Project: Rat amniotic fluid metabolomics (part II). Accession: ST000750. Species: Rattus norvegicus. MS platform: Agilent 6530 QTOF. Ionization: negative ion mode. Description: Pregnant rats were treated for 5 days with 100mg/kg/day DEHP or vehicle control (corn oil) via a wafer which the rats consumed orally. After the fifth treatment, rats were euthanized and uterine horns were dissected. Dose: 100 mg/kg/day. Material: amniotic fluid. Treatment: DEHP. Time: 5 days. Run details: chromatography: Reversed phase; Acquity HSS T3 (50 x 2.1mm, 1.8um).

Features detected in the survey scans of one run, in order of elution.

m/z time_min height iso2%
178.974 0.17 1.3e3 -
130.964 0.39 1.1e3 -
239.901 0.40 9.8e2 -
230.956 0.46 9.7e2 -
164.836 0.47 4.0e3 -
255.823 0.47 2.5e3 -
257.820 0.47 2.3e3 -
288.936 0.48 3.3e3 -
265.851 0.48 1.7e3 -
402.914 0.48 1.7e3 -
205.839 0.48 1.6e3 -
207.836 0.48 1.6e3 -
219.847 0.48 1.5e3 -
289.936 0.48 9.2e2 -
390.926 0.49 4.9e3 -
244.963 0.49 2.2e3 -
252.901 0.49 1.8e3 92
217.865 0.49 1.6e3 -
391.923 0.49 1.6e3 -
208.960 0.49 1.5e3 -
236.929 0.49 1.0e3 -
246.960 0.50 3.5e3 -
500.919 0.50 3.5e3 -
454.926 0.50 3.3e3 -
378.913 0.50 2.5e3 -
276.953 0.50 2.0e3 -
426.930 0.50 1.8e3 -
360.940 0.50 1.7e3 -
542.909 0.50 1.6e3 -
330.917 0.50 1.4e3 -
472.916 0.50 1.2e3 -
540.910 0.50 1.1e3 -
216.937 0.50 3.9e3 -
260.079 0.50 3.3e3 -
487.038 0.50 2.6e3 -
218.935 0.50 2.1e3 -
524.910 0.50 1.1e3 -
544.909 0.51 4.4e3 -
313.050 0.51 3.3e3 -
261.077 0.51 2.7e3 -
464.043 0.52 4.7e3 -
563.141 0.52 4.0e3 -
601.016 0.52 2.1e3 -
669.004 0.52 1.9e3 -
365.028 0.52 1.5e3 -
413.149 0.52 1.4e3 -
514.891 0.52 1.1e3 -
857.082 0.53 4.8e3 -
517.148 0.53 4.8e3 -
770.868 0.53 4.7e3 -
585.135 0.53 4.4e3 -
674.981 0.53 4.3e3 -
653.123 0.53 4.3e3 -
471.019 0.53 3.6e3 -
838.858 0.53 3.6e3 -
539.006 0.53 3.5e3 -
636.982 0.53 3.3e3 -
658.890 0.53 2.4e3 -
582.878 0.53 1.3e3 -
494.913 0.53 1.1e3 -
332.921 0.54 5.1e3 -
403.032 0.54 4.5e3 -
335.044 0.54 4.2e3 -
264.934 0.54 3.5e3 -
501.007 0.54 2.4e3 -
267.056 0.55 3.5e3 -
595.252 0.55 2.5e3 -
348.814 0.56 4.9e3 -
412.807 0.56 4.9e3 -
600.702 0.56 4.7e3 -
222.868 0.56 4.7e3 -
474.758 0.56 4.7e3 -
162.912 0.56 4.3e3 -
131.081 0.56 4.0e3 -
532.717 0.56 4.0e3 -
416.801 0.56 3.6e3 -
592.669 0.56 3.5e3 -
375.137 0.56 3.2e3 -
570.619 0.57 4.3e3 -
452.706 0.57 4.3e3 -
454.702 0.57 4.2e3 -
394.746 0.57 3.8e3 -
568.624 0.57 3.2e3 -
512.662 0.57 3.1e3 -
812.480 0.57 2.7e3 -
392.750 0.57 2.3e3 -
191.995 0.57 1.9e3 -
794.429 0.57 1.8e3 -
398.741 0.57 1.6e3 -
143.035 0.60 5.1e3 -
59.015 0.60 4.9e3 -
176.011 0.60 4.6e3 -
101.025 0.60 4.0e3 -
104.036 0.60 3.3e3 -
187.118 0.60 2.5e3 -
95.013 0.60 1.2e3 -
798.406 0.61 4.2e3 -
906.517 0.61 2.5e3 -
902.514 0.61 2.4e3 -
877.515 0.61 1.4e3 -
796.415 0.62 5.1e3 -
318.939 0.62 4.0e3 -
436.851 0.62 3.4e3 -
211.076 0.62 2.9e3 -
181.966 0.62 2.4e3 -
74.025 0.62 2.4e3 -
496.805 0.62 2.3e3 -
672.677 0.62 2.0e3 -
376.896 0.62 1.7e3 -
786.598 0.62 1.7e3 -
291.015 0.62 1.3e3 -
75.010 0.63 5.1e3 -
262.977 0.63 4.0e3 -
320.934 0.63 3.9e3 -
284.774 0.63 3.8e3 -
286.772 0.63 3.2e3 -
224.819 0.63 1.4e3 -
380.887 0.63 1.0e3 -
303.938 0.64 5.2e3 -
252.944 0.64 5.0e3 -
515.787 0.64 4.2e3 -
308.911 0.64 4.2e3 -
457.829 0.64 4.2e3 -
517.783 0.64 3.9e3 -
368.862 0.64 3.6e3 -
117.020 0.64 2.8e3 -
366.864 0.64 2.6e3 -
573.744 0.64 2.5e3 -
461.822 0.64 1.3e3 -
305.935 0.65 5.0e3 -
339.914 0.65 4.1e3 -
164.836 0.65 4.1e3 -
171.076 0.65 2.5e3 -
477.146 0.65 2.4e3 -
424.015 0.65 1.9e3 -
412.005 0.65 1.5e3 -
363.895 0.65 1.3e3 -
161.009 0.65 5.2e3 -
425.081 0.65 5.1e3 -
369.116 0.65 5.0e3 -
365.120 0.65 4.5e3 -
114.055 0.65 4.4e3 -
180.059 0.65 4.2e3 -
447.132 0.65 3.9e3 -
283.070 0.65 3.7e3 -
479.121 0.65 3.4e3 -
278.054 0.65 3.2e3 -
447.064 0.65 3.2e3 -
281.953 0.65 2.9e3 -
103.005 0.65 2.9e3 -
132.033 0.65 2.8e3 -
541.137 0.65 2.6e3 -
188.102 0.65 2.5e3 -
597.098 0.65 2.4e3 -
177.038 0.65 1.8e3 -
673.233 0.65 1.8e3 -
332.067 0.65 1.7e3 -
195.937 0.65 1.6e3 -
179.175 0.65 1.6e3 -
160.061 0.65 1.5e3 -
99.009 0.65 1.4e3 -
220.935 0.65 1.4e3 -
690.163 0.65 1.4e3 -
71.015 0.65 1.3e3 -
373.976 0.65 1.3e3 -
297.024 0.66 1.7e3 -
226.995 0.67 5.1e3 -
231.050 0.67 4.6e3 -
212.966 0.67 4.4e3 -
162.977 0.67 4.0e3 -
324.093 0.67 3.6e3 -
240.062 0.67 3.1e3 -
632.206 0.67 2.5e3 -
262.060 0.67 2.5e3 -
134.894 0.67 2.3e3 -
606.075 0.67 2.1e3 -
187.109 0.67 2.1e3 -
176.994 0.67 2.0e3 -
201.989 0.67 2.0e3 -
701.193 0.67 1.9e3 -
290.088 0.67 1.8e3 -
88.983 0.67 1.6e3 -
282.780 0.67 1.5e3 -
169.024 0.67 1.5e3 -
628.057 0.67 1.1e3 -
116.036 0.68 4.9e3 -
142.994 0.68 4.6e3 -
444.675 0.68 3.4e3 -
124.991 0.68 3.4e3 -
267.073 0.68 3.4e3 -
280.049 0.68 2.8e3 -
387.877 0.68 2.1e3 -
252.947 0.68 1.9e3 -
445.837 0.68 1.5e3 -
503.792 0.68 1.4e3 -
164.975 0.68 1.4e3 -
204.085 0.68 1.3e3 -
136.885 0.68 1.2e3 -
204.924 0.69 3.4e3 -
122.986 0.69 2.3e3 -
